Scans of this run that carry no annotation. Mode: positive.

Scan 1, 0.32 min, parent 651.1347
203.0597  21, 269.0461  34, 315.0787  999, 316.0816  115, 337.0665  32, 359.0423  541, 360.0370  67, 361.0460  37, 381.0124  25, 403.0036  63, 501.0008  22, 651.1344  275

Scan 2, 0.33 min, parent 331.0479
170.0951  43, 199.0744  82, 206.9826  37, 207.0457  65, 225.0540  72, 239.0339  38, 243.0648  84, 251.0306  42, 261.0863  38, 270.1375  30, 287.0516  172, 303.0164  39, 305.0659  226, 331.0510  999

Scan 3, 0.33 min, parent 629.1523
203.0765  25, 315.0789  123, 337.0601  999, 338.0616  148, 339.0641  35, 629.1533  90

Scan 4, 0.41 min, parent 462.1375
197.0269  120, 225.0499  152, 269.0565  98, 281.9701  120, 283.0300  111, 284.9681  117, 287.0516  212, 331.0426  999, 336.0210  126, 337.0553  98, 349.0421  98, 352.1176  101, 363.9398  120, 440.9951  111

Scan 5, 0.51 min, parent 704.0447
84.9137  96, 98.9173  65, 203.0528  59, 208.9728  80, 239.0451  72, 405.0222  59, 461.9660  54, 468.9084  70, 493.9565  50, 585.7848  61, 643.9378  119, 644.0060  999, 644.9429  72, 645.0125  378

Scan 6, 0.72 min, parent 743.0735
122.0562  108, 210.0494  131, 254.9548  74, 403.0086  88, 419.8466  80, 570.7953  80, 578.0568  77, 595.7860  114, 602.0389  85, 624.8260  94, 644.0111  999, 644.9705  97, 645.0105  114, 705.9893  74

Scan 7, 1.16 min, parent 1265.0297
344.9524  59, 644.0110  999, 644.3111  72, 645.0095  506, 645.9920  102, 780.8224  82, 924.0746  67, 1010.5455  42, 1011.7066  42, 1046.6766  42, 1063.6132  55, 1156.5555  42, 1175.5083  50, 1186.1016  79

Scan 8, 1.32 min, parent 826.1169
135.0035  50, 188.0719  97, 205.0919  161, 206.1025  60, 249.0661  50, 414.9483  42, 482.3862  50, 530.0631  45, 588.9099  55, 618.1241  45, 622.0295  999, 623.0331  89, 624.0312  52, 650.8552  42

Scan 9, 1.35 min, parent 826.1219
188.0686  285, 189.0538  28, 189.0799  43, 205.0985  171, 206.0951  57, 207.1072  28, 249.0295  35, 249.0616  34, 445.1023  32, 543.0427  30, 622.0302  999, 623.0262  166, 624.0263  36, 644.0159  125

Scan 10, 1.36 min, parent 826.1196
95.8620  24, 146.0595  33, 188.0685  218, 189.0732  42, 191.9506  26, 205.0961  313, 206.0961  33, 518.3563  24, 540.9965  24, 563.0898  24, 622.0286  999, 623.0312  207, 623.2939  38, 624.0392  32

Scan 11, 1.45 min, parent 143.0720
83.0215  191, 84.9558  114, 115.0591  207, 143.0711  999

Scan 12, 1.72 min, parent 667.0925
218.9664  75, 276.9590  75, 337.0122  129, 441.9722  109, 451.1237  103, 468.0245  123, 523.4789  95, 540.0048  89, 541.0096  77, 544.7532  83, 557.9781  75, 578.8865  89, 622.0302  999, 623.0331  172

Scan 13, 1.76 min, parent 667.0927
354.9077  112, 413.3157  85, 443.0192  62, 460.8714  57, 477.9783  57, 494.1086  57, 503.0297  55, 508.8936  87, 538.8807  75, 610.0662  65, 621.9830  85, 622.0356  999, 623.0333  109, 624.0428  65

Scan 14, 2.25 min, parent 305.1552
92.0694  700, 225.1475  580, 265.4964  999

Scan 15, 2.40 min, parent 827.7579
158.0774  773, 245.1268  867, 315.1689  810, 585.9984  810, 594.3026  773, 660.8250  754, 751.3350  773, 771.2495  678, 772.9771  867, 776.1754  810, 794.1613  980, 799.4912  999, 821.7986  999, 825.0036  886

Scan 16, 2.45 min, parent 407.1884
84.0431  128, 113.1270  110, 173.1348  116, 232.9186  78, 288.1990  101, 301.1300  86, 308.8636  60, 355.2166  113, 383.0052  63, 407.1879  999

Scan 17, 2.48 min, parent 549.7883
110.0714  212, 121.0418  46, 165.0745  86, 175.1210  75, 296.1448  104, 297.1461  64, 316.1269  58, 324.1423  88, 342.8984  56, 428.2319  47, 435.1779  44, 456.1838  77, 542.3544  47, 549.7885  999

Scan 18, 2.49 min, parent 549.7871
110.0690  169, 111.0738  78, 175.1094  43, 251.1209  63, 296.1501  233, 324.1480  58, 384.2550  44, 435.1592  50, 454.7341  49, 488.2283  41, 540.7793  65, 541.2723  46, 548.0264  46, 549.7888  999

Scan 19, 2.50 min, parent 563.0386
134.0454  55, 254.8714  67, 293.0102  999, 294.0163  143, 311.0225  135, 314.9622  71, 314.9955  77, 390.9645  54, 392.9795  63, 398.8497  79, 431.8583  55, 471.1059  75, 498.2510  59, 546.9940  52

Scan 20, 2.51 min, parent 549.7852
82.9470  430, 110.0719  999, 175.1223  891, 214.1428  492, 307.1153  399, 314.9371  415, 347.1477  399, 405.9109  538, 431.9873  446, 502.1197  492, 509.9591  430, 538.7165  615, 542.7801  446, 543.2768  476

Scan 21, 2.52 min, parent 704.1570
161.0201  50, 171.0312  65, 201.1230  50, 204.0746  51, 228.1351  51, 275.0991  51, 309.9897  49, 594.2981  62, 607.6710  62, 608.6480  51, 644.0114  999, 645.0156  124, 646.0110  54, 682.8845  50

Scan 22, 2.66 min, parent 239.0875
168.9233  125, 192.1030  62, 207.0751  88, 214.9958  74, 224.0302  82, 239.0893  999

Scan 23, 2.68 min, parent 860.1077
107.9642  130, 158.9619  153, 239.0864  999, 335.9021  119, 534.8224  116, 644.0090  119, 694.8476  123, 745.2792  133, 772.8462  130, 774.3264  116, 783.1470  116, 831.7675  123, 854.6401  191, 857.2445  133

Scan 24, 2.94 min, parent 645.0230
291.0175  885, 298.8280  971, 302.8957  999, 346.9967  800, 410.8770  828, 422.1948  714, 434.8839  885, 456.8620  856, 458.8169  600, 502.8752  714, 545.4579  800, 554.9941  742, 565.8973  657, 643.2831  714

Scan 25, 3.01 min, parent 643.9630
144.9211  468, 177.1114  607, 190.8956  392, 245.0789  405, 339.8636  506, 391.0094  379, 408.0541  405, 544.7955  468, 572.5093  430, 585.2252  999, 586.2327  898, 597.2338  531, 601.0857  405, 609.1214  430

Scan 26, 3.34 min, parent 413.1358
76.0391  43, 89.0575  30, 133.0995  38, 142.9384  999, 152.9907  44, 154.0012  32, 160.9503  102, 204.8860  41, 213.1638  29, 237.1408  28, 293.0674  32, 304.9514  50, 411.1793  36, 413.1369  117

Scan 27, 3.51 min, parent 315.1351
85.0271  61, 178.8964  63, 185.1006  63, 186.0888  74, 191.9872  81, 194.9960  74, 197.1024  63, 250.9408  74, 255.0295  70, 258.1782  105, 263.1726  72, 270.1072  94, 302.0186  81, 315.1351  999

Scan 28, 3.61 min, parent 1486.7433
970.8315  353, 1155.6454  545, 1193.6659  378, 1263.0208  470, 1365.0455  437, 1380.6710  420, 1394.3325  646, 1426.9167  361, 1454.5238  361, 1480.2032  545, 1482.5538  386, 1484.2764  394, 1484.4852  411, 1486.7463  999

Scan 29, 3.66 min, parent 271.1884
149.0809  526, 193.1340  999, 195.1377  999, 215.1427  788, 215.9715  815, 229.1555  762

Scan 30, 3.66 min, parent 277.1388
156.9468  49, 193.9928  45, 204.0879  71, 257.7823  73, 277.1397  999

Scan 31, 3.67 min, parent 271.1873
74.9909  82, 149.1281  68, 167.1454  90, 201.9952  58, 254.2432  73, 271.1882  999

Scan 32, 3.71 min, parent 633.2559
175.9709  55, 271.1476  107, 283.1216  55, 299.1398  384, 317.1214  60, 323.7725  57, 326.1241  76, 392.8233  55, 429.1659  70, 430.1729  99, 459.3495  55, 549.1608  62, 599.0267  68, 633.2485  999

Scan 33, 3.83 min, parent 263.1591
135.0005  70, 144.9895  61, 163.0018  67, 166.9614  61, 176.9501  64, 205.1568  70, 263.1588  999

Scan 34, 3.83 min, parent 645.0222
283.0106  603, 299.1377  999, 300.1419  707, 332.9380  624, 333.0949  624, 342.8486  583, 494.6902  707, 518.0833  583, 558.2336  770, 560.7219  707, 562.8123  666, 597.1550  562, 601.8413  749, 622.0380  999

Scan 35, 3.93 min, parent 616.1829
83.0223  359, 267.9527  606, 289.9412  674, 331.9539  550, 361.1801  371, 393.9679  617, 413.9704  562, 455.9799  718, 477.9848  999, 492.7240  404, 540.0197  819, 548.8974  371, 578.9772  471, 614.1914  797

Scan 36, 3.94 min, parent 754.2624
87.0980  94, 286.1306  97, 287.1352  80, 299.1357  999, 300.1388  156, 341.1709  76, 450.1200  237, 451.1098  99, 456.1253  95, 584.2622  368, 585.2653  566, 586.2763  87, 736.2590  99, 738.2437  99

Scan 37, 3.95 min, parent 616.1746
269.9344  124, 278.9748  99, 313.1729  114, 329.9495  131, 333.9438  114, 415.9757  101, 497.7706  91, 498.1472  157, 498.3006  94, 540.0139  131, 555.1881  111, 557.1658  283, 558.0040  167, 616.1731  999

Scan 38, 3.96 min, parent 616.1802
246.9181  104, 247.9281  121, 249.9263  78, 274.9294  71, 289.9382  86, 318.7867  84, 415.9738  74, 428.7324  76, 457.9834  92, 477.9877  166, 496.9509  71, 497.0316  71, 540.0025  139, 616.1805  999

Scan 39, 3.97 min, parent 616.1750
229.9121  51, 240.0549  60, 243.9409  64, 267.9402  48, 268.9444  49, 289.9436  49, 290.9342  61, 440.3750  53, 495.1343  48, 496.1562  65, 498.1466  64, 557.1631  143, 614.1924  142, 616.1755  999

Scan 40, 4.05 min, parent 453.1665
156.9474  102, 311.2489  87, 350.9161  84, 377.2524  102, 383.2240  92, 413.0498  59, 415.8808  43, 427.1926  59, 453.1653  999

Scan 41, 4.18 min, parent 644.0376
80.9445  673, 90.9743  591, 170.0788  489, 286.9834  469, 350.7481  510, 377.0306  693, 461.2014  999, 463.9017  550, 480.0818  611, 480.8332  530, 539.0022  550, 545.2935  632, 596.1917  550, 641.2670  693

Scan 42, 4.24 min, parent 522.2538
129.0544  112, 167.9733  96, 176.9899  129, 183.1190  124, 259.8796  107, 276.8133  94, 383.2460  160, 385.2712  492, 461.2024  358, 463.2270  119, 481.2331  999, 482.2294  218, 508.2807  167, 522.2596  758

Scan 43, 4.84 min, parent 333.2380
82.9459  66, 123.1147  98, 151.9751  55, 153.1258  101, 243.9123  121, 265.1276  58, 270.2380  53, 272.2235  73, 278.0800  124, 293.1709  63, 309.2091  63, 331.1989  83, 331.2237  81, 333.2411  999

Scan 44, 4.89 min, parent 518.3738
90.9752  431, 137.0900  505, 244.8631  336, 255.0371  336, 332.2108  600, 333.8386  357, 336.0628  368, 376.2599  357, 390.9532  399, 413.1354  336, 425.2414  336, 481.3040  389, 485.1856  336, 518.3752  999

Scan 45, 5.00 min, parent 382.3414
109.1020  770, 128.0302  999, 135.0000  521, 138.9101  728, 145.0397  749, 167.8269  500, 304.8907  521, 316.1826  937, 321.2435  625, 325.3223  375, 363.3080  832, 382.3424  874

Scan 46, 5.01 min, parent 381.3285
80.9468  55, 134.9824  103, 143.0162  89, 172.0275  82, 228.9234  103, 302.0288  103, 315.2462  76, 325.1983  82, 344.2331  117, 345.2357  82, 346.0090  141, 360.2973  117, 363.3212  89, 381.3280  999

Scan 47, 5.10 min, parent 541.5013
115.0741  100, 184.8874  94, 205.1264  128, 243.9128  111, 256.2643  128, 280.0096  86, 301.0948  128, 311.2949  97, 335.1701  94, 339.1379  97, 344.2531  100, 485.1330  128, 486.1175  100, 541.5060  999

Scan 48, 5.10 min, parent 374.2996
80.9526  103, 282.8404  135, 330.9030  122, 335.1221  97, 354.2906  81, 374.2988  999

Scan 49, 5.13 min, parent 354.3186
77.0045  141, 97.0512  101, 111.1076  92, 129.0729  79, 147.0824  120, 296.1877  81, 313.2934  455, 314.2934  152, 331.3023  999, 332.3009  147, 335.2864  117, 349.3087  108, 352.3107  90, 354.3171  392

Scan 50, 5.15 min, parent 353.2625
75.0287  90, 95.0887  120, 100.0757  88, 131.0894  85, 147.0797  178, 175.1496  96, 228.9615  93, 242.8424  88, 295.2830  115, 303.2905  129, 313.2905  88, 331.3007  999, 338.3391  153, 353.2625  219

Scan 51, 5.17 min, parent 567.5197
281.1014  95, 282.2768  179, 297.2224  109, 299.3097  230, 309.3287  147, 311.3162  109, 330.1513  115, 467.0681  112, 503.9550  107, 528.9819  98, 536.3270  109, 550.5131  265, 565.5652  354, 567.5181  999

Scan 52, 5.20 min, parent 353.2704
95.0150  122, 113.0722  68, 135.0795  81, 147.0866  61, 203.0244  64, 295.2770  172, 310.3198  81, 313.2879  227, 331.3012  999, 332.3065  181, 349.2937  61, 351.1808  68, 351.2276  61, 353.2734  510

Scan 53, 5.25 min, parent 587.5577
119.0822  104, 173.0543  66, 228.9301  97, 287.9512  71, 311.3036  61, 352.8578  73, 391.1935  78, 429.1641  80, 436.0307  59, 439.1358  78, 487.2719  66, 493.9955  80, 585.4183  120, 587.5504  999

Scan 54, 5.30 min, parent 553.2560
82.9443  81, 83.0842  78, 119.0780  81, 151.0690  68, 151.1502  81, 216.9219  110, 341.1323  62, 392.2870  66, 494.3844  112, 548.9300  76, 550.3289  76, 550.6251  344, 551.6334  127, 553.2596  999

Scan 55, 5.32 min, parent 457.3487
80.9486  116, 119.0842  49, 169.1227  47, 171.0988  53, 223.1205  41, 262.9215  59, 296.8310  47, 305.2476  43, 325.2130  77, 339.7952  53, 343.2039  59, 391.1064  61, 404.3567  43, 457.3484  999

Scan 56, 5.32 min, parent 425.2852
123.0299  79, 159.0158  51, 167.1065  79, 226.9526  72, 251.0405  44, 255.0940  70, 311.2505  65, 319.2048  56, 361.3111  72, 388.3331  75, 406.2380  72, 419.9532  98, 423.0992  70, 425.2874  999

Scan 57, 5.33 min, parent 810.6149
124.9992  76, 134.0302  69, 184.0719  999, 185.0765  136, 285.0630  65, 348.9050  65, 462.7033  76, 509.3375  60, 575.2319  88, 608.2293  69, 613.9537  57, 663.3519  69, 667.1632  57, 685.3480  62

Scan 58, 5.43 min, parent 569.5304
241.0898  43, 259.2071  49, 283.2583  47, 310.3097  61, 358.3596  46, 481.4112  69, 535.3226  88, 556.2687  42, 566.5615  110, 566.8005  73, 567.4056  49, 567.5318  51, 567.5834  42, 569.5366  999

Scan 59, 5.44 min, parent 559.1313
225.0612  30, 281.1699  121, 283.1811  32, 301.2094  350, 302.2131  135, 303.2124  53, 337.2370  49, 339.2555  59, 355.0684  33, 357.0731  33, 500.7639  32, 519.2515  41, 557.3782  77, 559.1298  999

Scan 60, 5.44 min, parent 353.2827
76.9995  312, 99.0499  312, 99.0652  535, 113.0760  999, 127.0925  312, 131.0864  375, 141.1269  303, 169.1378  375, 185.0098  651, 209.0683  339, 245.1819  312, 313.2881  874, 331.3026  874, 332.3073  517

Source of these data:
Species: Homo sapiens
Instrument: maXis
Project: DrugMetabolism
